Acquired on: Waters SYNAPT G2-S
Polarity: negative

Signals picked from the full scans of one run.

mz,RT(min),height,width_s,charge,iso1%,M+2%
292.047,3.10,4.9e3,5,-,-,-
475.089,3.10,3.8e3,5,-,-,-
272.023,3.10,3.5e3,5,-,-,-
113.024,3.10,3.0e3,6,-,-,-
165.019,3.10,2.9e3,5,-,-,-
469.077,3.10,2.9e3,5,-,-,-
433.115,3.10,2.9e3,9,1,24,-
481.118,3.10,2.1e3,5,-,-,-
199.097,3.10,1.9e3,5,-,-,-
583.018,3.10,1.8e3,5,-,-,-
258.135,3.10,1.7e3,5,-,-,-
287.150,3.10,1.6e3,6,-,-,-
403.161,3.10,1.1e3,7,-,-,-
491.156,3.10,9.0e2,4,-,-,-
524.219,3.10,5.5e2,6,-,-,-
308.020,3.10,4.7e2,5,-,-,-
257.083,3.10,4.0e2,10,-,-,-
213.006,3.10,3.7e2,9,-,-,-
361.150,3.12,3.7e3,6,-,-,-
289.166,3.12,2.2e3,7,-,-,-
365.182,3.12,1.3e3,5,-,-,-
223.061,3.12,9.5e2,6,-,-,-
518.169,3.12,8.3e2,6,-,-,-
503.154,3.12,8.0e2,7,-,-,-
218.085,3.12,7.6e2,4,-,-,-
405.981,3.12,7.0e2,6,-,-,-
231.087,3.12,6.9e2,5,-,-,-
321.155,3.12,6.6e2,7,-,-,-
333.120,3.12,4.7e2,15,-,-,-
255.020,3.12,4.7e2,5,-,-,-
135.008,3.12,4.6e2,10,-,-,-
383.015,3.12,4.1e2,8,-,-,-
363.018,3.12,4.0e2,13,-,-,-
350.128,3.12,3.7e2,12,-,-,-
433.078,3.15,3.3e3,5,-,-,-
375.131,3.15,2.2e3,5,-,-,-
565.121,3.15,1.3e3,8,-,-,-
373.152,3.15,9.7e2,7,-,-,-
397.115,3.15,5.7e2,7,-,-,-
374.129,3.15,4.4e2,12,-,-,-
411.131,3.15,3.7e2,17,-,-,-
160.040,3.15,3.4e2,17,-,-,-
216.909,3.16,3.4e3,40,-,-,-
211.061,3.16,1.8e3,5,-,-,-
307.177,3.16,9.4e2,5,-,-,-
283.155,3.16,7.3e2,10,-,-,-
124.007,3.16,6.2e2,7,-,-,-
232.883,3.16,4.0e2,8,-,-,-
591.174,3.18,3.8e3,3,-,-,-
379.214,3.18,2.6e3,4,-,-,-
262.112,3.18,1.7e3,4,-,-,-
307.140,3.18,1.5e3,4,-,-,-
330.842,3.18,9.9e2,38,-,-,-
382.191,3.18,9.5e2,4,-,-,-
302.053,3.18,8.6e2,6,-,-,-
339.055,3.18,6.3e2,23,-,-,-
539.123,3.18,5.9e2,8,-,-,-
320.082,3.18,5.5e2,4,-,-,-
270.829,3.18,3.4e2,16,-,-,-
431.193,3.20,4.1e3,4,1,16,-
248.093,3.20,2.5e3,5,-,-,-
735.110,3.20,2.1e3,4,1,32,-
306.139,3.20,1.8e3,8,-,-,-
429.178,3.20,1.3e3,4,-,-,-
363.162,3.20,5.3e2,6,-,-,-
261.135,3.20,5.0e2,4,-,-,-
529.163,3.20,4.9e2,4,-,-,-
547.148,3.20,4.9e2,6,-,-,-
308.154,3.21,2.2e3,7,-,-,-
439.162,3.21,1.8e3,5,-,-,-
273.170,3.21,1.6e3,4,-,-,-
236.094,3.21,1.4e3,7,-,-,-
467.086,3.21,1.3e3,3,-,-,-
365.182,3.21,1.1e3,4,-,-,-
171.102,3.21,7.9e2,4,-,-,-
481.101,3.21,6.5e2,5,-,-,-
226.109,3.21,6.1e2,5,-,-,-
527.046,3.21,4.5e2,10,-,-,-
134.894,3.21,3.8e2,8,-,-,-
158.061,3.23,4.6e3,4,-,-,-
508.223,3.23,1.9e3,5,1,24,-
418.208,3.23,1.2e3,5,-,-,-
142.066,3.23,1.1e3,3,-,-,-
358.149,3.23,9.5e2,6,-,-,-
417.214,3.23,8.3e2,4,-,-,-
389.146,3.23,7.9e2,4,-,-,-
256.119,3.23,7.9e2,8,-,-,-
502.175,3.23,6.8e2,8,-,-,-
405.213,3.23,6.5e2,3,-,-,-
526.039,3.23,6.4e2,23,-,-,-
334.134,3.23,4.5e2,10,-,-,-
402.996,3.23,3.5e2,17,-,-,-
401.064,3.25,3.7e3,4,-,-,-
195.114,3.25,3.2e3,4,-,-,-
303.096,3.25,3.1e3,4,-,-,-
217.144,3.25,2.8e3,4,-,-,-
461.074,3.25,2.6e3,4,-,-,-
403.162,3.25,2.3e3,4,1,21,-
467.060,3.25,2.2e3,4,-,-,-
565.028,3.25,2.2e3,5,-,-,-
